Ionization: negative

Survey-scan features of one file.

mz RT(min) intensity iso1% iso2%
103.924 0.59 1.1e1 - -
270.884 0.59 3.0e0 - -
135.904 0.59 2.0e0 - -
350.849 0.61 2.0e0 - -
148.901 0.62 4.1e0 - -
115.921 0.63 7.1e0 - -
190.921 0.64 1.7e1 - -
191.929 0.64 2.0e0 - -
162.982 0.65 1.5e1 - -
134.986 0.65 1.3e1 - -
103.918 0.65 1.1e1 - -
102.949 0.66 3.1e1 - -
129.928 0.66 3.0e0 - -
178.982 0.67 1.1e1 - -
206.976 0.68 2.1e1 - -
183.014 0.70 1.2e1 - -
861.838 0.71 3.3e1 - -
858.837 0.71 3.2e1 - -
844.866 0.71 2.8e1 - -
778.818 0.71 1.8e1 - -
764.804 0.71 1.6e1 - -
664.823 0.72 2.5e1 - -
543.838 0.72 2.3e1 - -
575.785 0.72 8.1e0 - -
389.949 0.73 2.9e1 - -
549.839 0.73 1.6e1 - -
124.985 0.89 2.7e1 - -
168.991 0.89 1.4e1 - -
702.971 0.90 1.6e1 - -
195.908 0.91 1.8e1 - -
211.897 0.92 1.8e1 - -
1400.229 0.95 3.4e1 - -
853.029 0.97 3.4e1 - -
360.718 0.98 3.7e1 - -
449.964 0.99 3.7e1 - -
693.886 0.99 3.6e1 - -
248.847 1.00 3.6e1 - -
142.999 1.00 2.6e1 - -
438.036 1.01 3.3e1 - -
333.054 1.01 2.3e1 - -
135.028 1.01 1.9e1 - -
716.930 1.02 1.8e1 - -
112.988 1.02 1.7e1 - -
430.000 1.02 9.4e0 - -
662.846 1.02 2.9e1 - -
840.046 1.02 2.5e1 - -
685.839 1.02 2.4e1 - -
224.806 1.02 2.2e1 - -
771.066 1.02 1.7e1 - -
383.771 1.03 2.1e1 - -
700.980 1.03 2.0e1 - -
928.938 1.03 2.0e1 - -
522.988 1.03 1.7e1 - -
671.866 1.03 1.1e1 - -
942.118 1.03 9.5e0 - -
614.947 1.04 1.0e1 - -
286.808 1.05 3.3e1 - -
627.906 1.05 2.1e1 - -
449.982 1.06 1.7e1 - -
145.060 1.07 1.3e1 - -
636.027 1.07 1.3e1 - -
799.070 1.07 3.1e1 - -
195.915 1.07 1.1e1 - -
549.039 1.08 2.3e1 - -
168.889 1.08 1.3e1 - -
911.004 1.08 1.2e1 - -
295.888 1.08 9.1e0 - -
514.978 1.08 8.9e0 - -
158.936 1.08 7.1e0 - -
142.997 1.09 3.6e1 - -
624.901 1.09 2.0e1 - -
736.835 1.09 1.0e1 - -
1016.159 1.11 1.2e1 - -
134.869 1.11 9.4e0 - -
151.884 1.11 7.8e0 - -
620.019 1.12 2.5e1 - -
564.864 1.12 2.2e1 - -
112.986 1.12 1.4e1 - -
771.945 1.12 1.2e1 - -
426.036 1.12 1.0e1 - -
618.957 1.13 2.0e1 - -
562.976 1.13 1.2e1 - -
116.930 1.15 2.2e1 - -
321.856 1.16 1.0e1 - -
343.939 1.17 1.2e1 - -
168.895 1.18 1.4e1 - -
267.899 1.19 1.7e1 - -
111.010 1.20 7.1e0 - -
340.924 1.20 4.1e0 - -
172.954 1.21 9.1e0 - -
145.017 1.22 1.0e1 - -
286.804 1.22 7.7e0 - -
558.963 1.22 4.1e0 - -
112.989 1.23 1.7e1 - -
175.026 1.23 1.6e1 - -
103.924 1.24 7.3e0 - -
179.054 1.25 1.6e1 - -
295.890 1.25 1.2e1 - -
132.877 1.25 8.3e0 - -
708.836 1.28 1.5e1 - -
